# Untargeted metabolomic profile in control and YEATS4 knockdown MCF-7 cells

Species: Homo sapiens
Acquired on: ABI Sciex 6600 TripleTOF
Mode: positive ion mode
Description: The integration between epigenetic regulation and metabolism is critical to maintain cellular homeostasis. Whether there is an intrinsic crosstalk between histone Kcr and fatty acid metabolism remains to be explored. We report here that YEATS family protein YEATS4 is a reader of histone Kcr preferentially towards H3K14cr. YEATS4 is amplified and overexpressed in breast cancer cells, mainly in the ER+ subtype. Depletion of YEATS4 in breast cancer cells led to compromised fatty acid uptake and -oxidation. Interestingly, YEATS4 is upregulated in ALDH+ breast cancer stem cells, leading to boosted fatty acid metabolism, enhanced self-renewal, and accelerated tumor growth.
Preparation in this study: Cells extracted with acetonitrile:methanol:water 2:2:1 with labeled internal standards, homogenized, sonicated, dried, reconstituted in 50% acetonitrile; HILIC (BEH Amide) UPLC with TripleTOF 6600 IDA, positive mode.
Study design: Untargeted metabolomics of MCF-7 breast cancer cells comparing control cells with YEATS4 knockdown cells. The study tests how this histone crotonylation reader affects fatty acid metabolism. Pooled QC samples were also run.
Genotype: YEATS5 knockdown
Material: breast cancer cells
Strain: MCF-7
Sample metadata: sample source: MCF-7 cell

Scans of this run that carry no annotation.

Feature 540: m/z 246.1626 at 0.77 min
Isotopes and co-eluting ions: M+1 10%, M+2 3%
m/z	Intensität
246.1600	9
229.1362	12
200.1561	32
142.1650	81
116.0560	26
105.0032	19
101.0464	23
99.0279	9
95.0918	10
88.0212	12
86.9918	63
83.0872	41
81.0717	89
79.0560	10
76.0230	32
74.0073	11
69.0715	73
67.0553	53
58.9962	100
57.0723	16
55.0562	42
41.0397	13

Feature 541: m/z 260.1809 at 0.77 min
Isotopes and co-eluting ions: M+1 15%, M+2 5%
m/z	Intensität
229.1341	12
214.1637	16
200.1521	9
180.1083	9
156.1796	26
144.0868	100
142.1650	34
116.0560	9
101.0436	9
95.0863	23
88.0225	12
87.0285	34
83.0911	24
81.0730	23
76.0254	22
72.0796	22
69.0715	20
67.0553	12
58.9940	21
57.0713	14
55.0552	23
44.0496	6

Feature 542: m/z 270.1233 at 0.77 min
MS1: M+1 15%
m/z	Intensität
270.1198	100
252.1048	38
242.1240	92
240.1163	5
224.1116	42
223.1092	8
212.1140	5
210.1964	7
180.1026	5
152.0777	5
151.0707	5
150.0654	27
144.0901	5
138.0596	14
123.0719	30
105.0378	24
95.0891	5
94.0695	7
91.0544	7
87.0469	7
81.0705	5
67.0553	5

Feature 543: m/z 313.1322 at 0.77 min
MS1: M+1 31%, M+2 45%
m/z	Intensität
313.1289	100
270.1221	4
252.1182	2
242.1262	4
192.1436	2
136.0671	2
123.0843	2
121.1029	4
111.0469	2
109.1051	2
107.0887	2
105.0479	2
95.0904	2
93.0744	2
91.0557	4
83.0911	2
81.0743	2
69.0715	2
67.0576	2
57.0320	2
55.0552	2
43.0572	2

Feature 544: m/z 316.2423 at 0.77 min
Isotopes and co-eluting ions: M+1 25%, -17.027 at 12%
m/z	Intensität
313.1389	25
299.1433	12
298.3223	49
273.1122	28
272.2953	12
243.0981	18
212.2410	15
143.1251	12
106.0904	100
102.0917	43
95.0850	12
88.0766	83
87.0298	12
86.0988	17
85.1041	52
83.0872	12
71.0867	65
70.0667	28
69.0715	12
67.0599	12
57.0723	91
43.0553	18

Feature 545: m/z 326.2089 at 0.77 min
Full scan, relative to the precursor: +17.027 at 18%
m/z	Intensität
316.3352	100
298.3223	10
145.1024	10
121.1060	10
115.0830	7
107.0872	7
106.0890	7
105.0709	7
95.0891	13
94.0736	10
93.0744	10
91.0557	10
88.0423	10
86.0988	7
85.0678	7
81.0730	7
70.0290	7
69.0703	7
65.0417	7
57.0723	13
44.0514	13
41.0388	7

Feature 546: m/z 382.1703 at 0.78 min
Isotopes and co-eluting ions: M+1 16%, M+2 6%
m/z	Intensität
382.1660	17
250.1227	100
194.0536	19
182.0562	38

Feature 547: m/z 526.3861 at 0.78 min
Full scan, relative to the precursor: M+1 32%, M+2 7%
m/z	Intensität
382.1715	3
322.2793	4
294.2896	5
262.1324	6
250.1205	20
205.1033	66
188.0764	100
187.0909	7
182.0581	7
159.0927	17
146.0656	5

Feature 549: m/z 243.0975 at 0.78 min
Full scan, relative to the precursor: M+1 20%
m/z	Intensität
243.0960	36
225.0932	3
216.0870	3
200.0906	7
198.0759	100
182.0866	3
172.0951	92
170.0804	13
157.0696	4
145.0788	10
120.0844	3
92.0644	4
91.0571	12

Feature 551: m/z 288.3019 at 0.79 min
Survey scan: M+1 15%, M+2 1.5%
m/z	Intensität
288.3029	100
274.2865	40
270.2885	9
256.2725	8
106.0890	14
102.0945	4
88.0779	17
85.1029	2
71.0868	3
70.0667	7
57.0713	5
43.0544	2

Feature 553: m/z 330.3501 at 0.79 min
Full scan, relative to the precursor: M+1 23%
m/z	Intensität
330.3524	100
312.3362	12
304.2795	1
286.3233	2
256.2702	2
198.0799	5
122.0854	1
106.0905	10
102.0931	1
88.0779	8
85.1029	2
84.0470	1
83.0873	1
71.0856	5
70.0667	4
67.0553	1
57.0724	3
44.0505	1
43.0563	2

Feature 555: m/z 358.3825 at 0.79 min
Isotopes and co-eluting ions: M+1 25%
m/z	Intensität
358.3796	100
341.1055	3
340.3713	12
332.3273	7
284.3174	4
270.2954	5
195.1280	3
175.1096	3
133.0869	5
131.0777	3
106.0919	5
103.0467	3
102.0903	4
89.0646	4
88.0766	9
87.0469	9
71.0856	3
70.0655	4
59.0534	1
57.0702	4
45.0335	4
44.0496	1

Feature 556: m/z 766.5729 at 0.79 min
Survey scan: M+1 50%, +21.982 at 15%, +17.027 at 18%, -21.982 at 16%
m/z	Intensität
766.5716	7
625.5494	100
339.3065	3
184.0795	5

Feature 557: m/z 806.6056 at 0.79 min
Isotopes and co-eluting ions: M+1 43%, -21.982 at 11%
m/z	Intensität
806.6066	100
625.5460	4
184.0795	46

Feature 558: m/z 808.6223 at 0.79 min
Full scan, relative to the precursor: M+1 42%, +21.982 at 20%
m/z	Intensität
808.6194	100
806.6025	9
184.0795	50

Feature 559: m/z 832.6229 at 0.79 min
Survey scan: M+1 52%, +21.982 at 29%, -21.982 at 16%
m/z	Intensität
832.6212	100
808.6155	29
184.0814	39

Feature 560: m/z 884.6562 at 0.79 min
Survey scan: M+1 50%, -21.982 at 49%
m/z	Intensität
884.6557	100
832.6212	66
184.0795	37

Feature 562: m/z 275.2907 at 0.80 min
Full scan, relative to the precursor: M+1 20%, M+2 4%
m/z	Intensität
275.2904	100
257.2789	18
231.2621	2
107.0945	4
106.0904	13
103.0980	2
102.0959	4
89.0818	6
88.0792	21
85.1067	1
72.0903	1
71.0844	2
70.0678	10
58.0747	1
57.0723	5
44.0524	1
43.0563	3
41.0406	1

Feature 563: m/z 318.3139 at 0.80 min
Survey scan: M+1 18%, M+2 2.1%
m/z	Intensität
318.3129	56
300.3063	4
275.2904	69
257.2767	8
256.2745	100
106.0890	4
102.0931	7
88.0779	15
70.0667	6
57.0713	3

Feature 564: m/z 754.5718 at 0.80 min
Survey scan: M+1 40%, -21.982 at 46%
m/z	Intensität
754.5679	100
318.3104	13
256.2745	31
184.0812	91

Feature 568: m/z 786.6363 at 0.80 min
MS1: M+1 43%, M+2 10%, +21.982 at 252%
m/z	Intensität
786.6346	100
780.5840	17
184.0812	59

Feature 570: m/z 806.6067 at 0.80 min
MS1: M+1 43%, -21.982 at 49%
m/z	Intensität
806.6060	100
804.5956	5
184.0793	56

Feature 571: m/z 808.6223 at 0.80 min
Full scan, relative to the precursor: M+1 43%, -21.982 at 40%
m/z	Intensität
808.6149	100
806.6060	10
184.0793	51

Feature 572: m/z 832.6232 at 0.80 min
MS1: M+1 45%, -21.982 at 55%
m/z	Intensität
832.6207	100
808.6189	50
184.0793	48

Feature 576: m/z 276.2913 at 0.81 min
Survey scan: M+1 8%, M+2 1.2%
m/z	Intensität
276.2940	25
274.2840	100
258.2785	3
256.2745	21
106.0904	11
102.0945	4
88.0779	16
70.0678	6
57.0713	5

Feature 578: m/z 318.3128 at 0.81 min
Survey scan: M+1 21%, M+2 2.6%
m/z	Intensität
318.3129	64
300.3014	5
256.2745	100
102.0931	6
88.0779	11
70.0667	4

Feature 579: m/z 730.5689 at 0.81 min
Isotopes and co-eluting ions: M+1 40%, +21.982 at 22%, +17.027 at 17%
m/z	Intensität
730.5682	87
318.3129	4
256.2723	5
184.0812	100

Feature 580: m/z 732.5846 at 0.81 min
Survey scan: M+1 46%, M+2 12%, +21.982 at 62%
m/z	Intensität
732.5866	92
730.5720	10
184.0812	100

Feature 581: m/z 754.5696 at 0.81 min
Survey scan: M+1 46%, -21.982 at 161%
m/z	Intensität
754.5717	100
732.5866	36
184.0812	89

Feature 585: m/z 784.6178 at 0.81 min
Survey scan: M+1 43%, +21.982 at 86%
m/z	Intensität
784.6217	100
782.6035	16
184.0812	66

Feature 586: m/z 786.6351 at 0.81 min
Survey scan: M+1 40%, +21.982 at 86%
m/z	Intensität
786.6346	100
784.6217	12
184.0793	57

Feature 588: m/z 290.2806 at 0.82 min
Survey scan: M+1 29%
m/z	Intensität
290.2846	73
272.2700	11
242.2576	100
228.2417	28
132.1063	3
122.0886	8
118.0907	6
102.0974	5
88.0806	28
86.0637	3
85.1029	5
74.0606	16
71.0892	8
70.0667	6
69.0692	3
58.0694	6
57.0724	5
56.0535	6
43.0563	3
41.0406	3

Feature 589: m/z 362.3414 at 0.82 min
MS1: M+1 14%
m/z	Intensität
362.3441	100
300.3041	87
290.2798	7
256.2725	11
242.2554	15
212.2452	4
146.1268	5
132.1047	7
88.0793	4
70.0667	6
57.0724	4

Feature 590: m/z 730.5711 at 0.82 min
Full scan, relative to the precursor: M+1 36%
m/z	Intensität
730.5727	83
184.0795	100

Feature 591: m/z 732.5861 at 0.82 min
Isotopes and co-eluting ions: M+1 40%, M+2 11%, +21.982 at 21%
m/z	Intensität
732.5873	90
730.5765	9
184.0814	100

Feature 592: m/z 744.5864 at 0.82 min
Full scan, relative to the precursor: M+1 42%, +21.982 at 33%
m/z	Intensität
744.5916	76
732.5873	80
603.5563	5
184.0814	100

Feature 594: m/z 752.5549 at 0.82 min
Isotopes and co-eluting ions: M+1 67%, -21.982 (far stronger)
m/z	Intensität
752.5547	100
746.6024	76
693.4727	5
611.5340	4
569.4701	3
184.0795	84

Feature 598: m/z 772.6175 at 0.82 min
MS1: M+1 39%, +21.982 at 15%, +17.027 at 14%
m/z	Intensität
772.6227	100
770.6005	6
184.0814	77

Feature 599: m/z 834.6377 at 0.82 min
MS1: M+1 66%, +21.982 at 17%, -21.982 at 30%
m/z	Intensität
834.6381	100
772.6266	13
184.0795	46

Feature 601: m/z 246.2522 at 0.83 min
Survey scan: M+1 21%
m/z	Intensität
246.2529	100
228.2395	31
202.2274	4
184.2130	3
106.0876	40
102.0932	18
88.0806	75
85.1042	6
71.0915	3
70.0679	33
57.0734	15
44.0505	4
43.0554	9

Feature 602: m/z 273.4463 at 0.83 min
m/z	Intensität
256.2725	26
246.2506	100
228.2502	13
202.2174	13
184.2130	13
141.8302	13
141.1098	6
131.0890	6
117.8785	6
106.0905	32
102.0960	19
95.0138	6
88.0780	37
85.1016	6
76.0292	6
71.0868	6
70.0667	26
66.0476	6
62.0674	6
57.0713	13
55.0427	6
46.9500	6

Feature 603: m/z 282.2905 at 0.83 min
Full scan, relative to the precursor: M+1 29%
m/z	Intensität
282.2903	100
274.2866	100
252.2768	67
97.1019	33
95.0878	67
93.0690	33
88.0358	33
86.0611	33
84.0831	33
83.0886	67
81.0731	67
79.0773	33
76.0647	33
73.0313	33
71.0880	67
69.0692	33
67.0530	33
57.0713	33
56.0524	67
55.0521	33
51.9237	33
42.0060	33

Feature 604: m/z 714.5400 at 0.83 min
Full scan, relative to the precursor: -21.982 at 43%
m/z	Intensität
573.5084	100
571.7294	5
184.0776	23
81.0743	5

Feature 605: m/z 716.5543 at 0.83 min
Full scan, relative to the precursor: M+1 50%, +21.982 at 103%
m/z	Intensität
575.5262	100
573.5185	5
184.0795	33

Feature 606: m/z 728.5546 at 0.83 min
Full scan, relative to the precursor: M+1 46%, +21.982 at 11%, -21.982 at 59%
m/z	Intensität
728.5532	60
716.6005	4
575.5295	31
184.0776	100

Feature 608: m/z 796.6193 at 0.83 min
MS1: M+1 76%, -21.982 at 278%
m/z	Intensität
796.6076	22
746.6062	100
737.4681	6
184.0795	69

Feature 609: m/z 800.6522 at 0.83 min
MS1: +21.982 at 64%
m/z	Intensität
796.5997	56
741.5000	11
737.4949	11
617.4808	7
429.8994	4
398.4130	4
386.4062	4
353.7416	4
341.7314	4
325.0608	4
299.2554	4
261.7482	4
257.9153	4
242.8245	4
238.8725	4
226.0495	4
185.0876	7
184.0795	100
167.9045	4
136.0721	4
117.0529	4
41.9177	4

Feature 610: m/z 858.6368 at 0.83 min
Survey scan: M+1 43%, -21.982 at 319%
m/z	Intensität
858.6413	100
855.9666	6
800.6229	30
799.5575	12
760.6107	6
648.4839	6
369.8734	3
353.8632	3
324.9088	3
287.1635	3
284.2133	3
264.1228	3
262.0507	3
231.2324	3
199.7965	3
185.0876	6
184.0814	53
156.8144	3
109.9951	3
107.0306	3
92.1291	3
71.0738	3

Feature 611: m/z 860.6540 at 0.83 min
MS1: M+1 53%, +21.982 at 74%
m/z	Intensität
860.6562	100
858.6331	6
858.0031	2
185.0857	2
184.0814	32

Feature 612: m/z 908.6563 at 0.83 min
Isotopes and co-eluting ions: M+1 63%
m/z	Intensität
908.6468	100
860.6480	46
580.7639	2
578.0272	2
545.2806	2
521.3978	2
519.0802	2
469.2354	2
452.4977	2
449.0007	2
447.1325	2
426.8772	2
399.1483	2
372.0794	2
351.2271	2
333.9485	2
311.3089	2
304.0737	2
273.8817	2
231.0679	2
221.0924	2
184.0814	35

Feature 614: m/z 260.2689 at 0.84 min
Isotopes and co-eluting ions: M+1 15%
m/z	Intensität
242.2532	100
216.2316	33
214.7751	33
205.8830	33
180.0744	33
163.1026	33
157.0485	33
152.0847	33
129.0582	33
127.0940	33
126.8833	33
122.8553	33
106.0934	67
102.0974	67
95.0864	33
88.0806	100
76.9066	33
70.0655	100
69.0587	33
68.0510	33
57.0724	67
41.0397	33

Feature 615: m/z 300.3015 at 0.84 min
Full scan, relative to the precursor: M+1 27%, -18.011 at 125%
m/z	Intensität
282.2926	100
264.2780	50
260.2655	22
252.2835	89
107.0902	22
96.0825	30
95.0878	22
93.0690	22
83.0886	37
81.0718	37
79.0560	22
74.0654	15
71.0868	15
70.0679	30
69.0715	54
68.0510	15
67.0564	44
60.0457	15
57.0724	15
56.0493	39
55.0542	30
53.0385	15

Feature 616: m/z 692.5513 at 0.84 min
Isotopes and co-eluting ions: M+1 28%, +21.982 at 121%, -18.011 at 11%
m/z	Intensität
551.5236	12
411.9687	4
410.3016	4
391.1306	4
333.7071	4
310.1890	4
297.2360	4
294.7046	4
286.6849	4
284.3435	4
282.6989	4
282.2973	8
264.2712	8
252.2790	4
220.1655	4
184.0833	100
171.8979	4
124.0545	4
95.8677	4
86.0976	4
69.0703	4
45.0382	4

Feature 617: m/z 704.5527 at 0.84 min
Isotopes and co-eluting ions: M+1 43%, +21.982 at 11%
m/z	Intensität
704.5562	62
184.0814	100

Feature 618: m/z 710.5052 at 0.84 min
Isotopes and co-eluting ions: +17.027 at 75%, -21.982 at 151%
m/z	Intensität
710.5149	7
704.5450	100
569.4766	21
563.5126	4
510.5757	4
494.3462	4
285.2542	4
184.0814	90
86.1002	4

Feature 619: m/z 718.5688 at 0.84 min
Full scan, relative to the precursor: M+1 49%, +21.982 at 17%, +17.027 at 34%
m/z	Intensität
718.5692	81
577.5338	4
184.0814	100

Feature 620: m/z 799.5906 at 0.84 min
m/z	Intensität
799.5851	11
718.5730	100
577.5541	4
184.0833	53

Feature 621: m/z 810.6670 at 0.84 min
m/z	Intensität
262.0643	4
186.0812	3
185.0838	14
184.0795	100

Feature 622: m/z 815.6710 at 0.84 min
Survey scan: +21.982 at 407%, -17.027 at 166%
m/z	Intensität
810.6268	100
185.0838	5
184.0795	35

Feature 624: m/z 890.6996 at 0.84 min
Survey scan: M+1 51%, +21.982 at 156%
m/z	Intensität
890.7061	100
816.6560	19
675.5552	10
515.7618	5
452.1896	5
428.2196	5
401.3835	5
366.2119	5
288.7350	5
262.1917	5
253.9178	5
224.9140	5
211.0899	5
210.2475	5
185.9375	5
185.0857	5
184.0795	24
158.0310	5
140.9044	5
122.9441	5
106.0297	5
86.0924	5
